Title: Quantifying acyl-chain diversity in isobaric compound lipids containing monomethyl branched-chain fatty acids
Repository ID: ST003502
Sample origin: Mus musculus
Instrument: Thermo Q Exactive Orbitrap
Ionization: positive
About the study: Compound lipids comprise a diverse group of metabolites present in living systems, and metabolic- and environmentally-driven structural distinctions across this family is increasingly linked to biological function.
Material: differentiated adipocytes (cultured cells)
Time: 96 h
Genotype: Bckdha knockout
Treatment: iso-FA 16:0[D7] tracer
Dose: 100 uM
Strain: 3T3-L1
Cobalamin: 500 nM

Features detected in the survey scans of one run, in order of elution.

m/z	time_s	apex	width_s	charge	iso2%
577.519	1355	7.0e5	6	1	-
850.748	1355	5.9e5	6	1	-
845.792	1355	4.5e5	12	1	22
1202.335	1355	3.1e5	5	1	-
556.531	1356	4.8e5	8	1	-
383.315	1357	2.3e6	6	1	-
712.643	1357	1.8e6	7	1	11
698.628	1357	1.7e6	6	1	13
726.659	1357	1.5e6	6	1	15
740.675	1357	1.0e6	7	1	-
677.511	1357	8.9e5	6	1	17
551.503	1357	8.0e5	6	1	-
786.634	1357	5.7e5	7	1	-
727.585	1358	3.7e5	9	1	-
703.657	1359	8.7e5	8	1	-
729.672	1359	4.0e5	10	1	-
753.600	1359	3.6e5	9	1	-
677.641	1361	8.9e5	6	1	12
724.716	1361	8.1e5	10	1	15
575.503	1361	6.3e5	9	1	-
888.765	1361	3.7e5	7	1	-
760.645	1361	3.7e5	27	-	-
862.749	1362	1.1e6	8	1	-
864.764	1362	9.4e5	9	1	-
869.719	1362	8.0e5	9	1	18
549.488	1363	1.4e6	7	1	-
838.749	1363	1.2e6	7	1	19
547.472	1363	9.2e5	13	-	-
843.704	1364	1.4e6	7	1	16
867.708	1364	1.3e6	7	1	-
866.708	1365	1.4e6	6	-	-
618.618	1365	5.4e5	6	1	9
636.629	1365	3.9e5	7	1	-
748.644	1366	2.7e6	8	1	-
771.720	1366	1.2e6	7	1	-
621.629	1366	8.8e5	6	1	10
722.749	1366	6.2e5	6	1	12
799.751	1366	5.6e5	7	1	-
785.736	1366	5.3e5	7	1	-
813.767	1366	4.6e5	7	1	14
764.617	1366	4.0e5	7	1	-
708.733	1366	3.7e5	6	1	16
827.783	1366	3.5e5	7	1	-
742.682	1366	3.3e5	6	-	-
698.701	1367	5.5e5	8	1	10
722.629	1368	2.0e6	20	1	-
773.734	1368	3.9e5	14	-	-
786.661	1368	3.3e5	18	1	-
696.613	1369	3.1e6	7	1	-
701.569	1369	5.2e5	7	1	18
746.706	1369	4.5e5	13	-	-
1277.355	1369	3.4e5	5	1	87
675.553	1370	3.9e5	5	1	-
670.598	1371	2.1e6	7	1	12
640.587	1372	5.3e5	7	1	-
369.336	1372	4.2e5	7	1	-
866.708	1373	1.7e6	7	-	-
820.738	1373	1.1e6	10	-	-
822.753	1373	7.1e5	3	1	-
841.691	1373	5.7e5	18	-	-
871.663	1373	5.5e5	7	1	23
848.771	1373	4.9e5	4	1	-
535.508	1373	4.5e5	6	1	-
850.784	1373	4.5e5	6	1	-
760.584	1373	3.8e5	3	-	-
465.393	1373	3.6e5	7	1	-
824.767	1373	3.5e5	4	1	43
792.706	1374	1.1e6	9	1	-
607.566	1374	9.7e5	7	1	11
647.558	1374	9.2e5	7	1	11
757.574	1374	6.2e5	9	1	20
341.304	1374	3.3e5	7	1	-
642.603	1375	4.2e5	7	1	-
806.722	1376	8.1e5	10	1	-
840.692	1376	6.5e5	10	-	-
804.707	1376	6.4e5	12	1	-
774.660	1376	4.4e5	13	1	-
691.657	1377	2.6e6	6	1	9
738.655	1377	2.6e6	17	-	-
790.691	1377	1.6e6	14	1	-
769.704	1377	1.1e6	17	1	-
818.723	1377	8.3e5	12	-	-
832.739	1377	6.6e5	13	1	-
783.590	1377	5.3e5	12	1	19
812.676	1377	4.2e5	8	1	-
715.584	1379	2.4e6	12	1	11
766.691	1379	8.5e5	17	-	-
731.559	1379	4.3e5	13	1	-
315.338	1379	3.4e5	7	1	-
209.081	1381	9.2e5	238	-	-
819.725	1383	5.8e5	14	-	-
847.757	1383	3.7e5	13	1	-
794.722	1384	7.9e5	13	1	-
822.753	1384	3.3e5	5	-	-
437.362	1384	3.2e5	12	1	-
731.688	1385	2.0e6	8	1	14
672.626	1385	2.0e6	6	1	10
739.662	1385	9.4e5	17	-	-
780.706	1385	8.5e5	13	1	17
737.748	1385	4.3e5	6	1	-
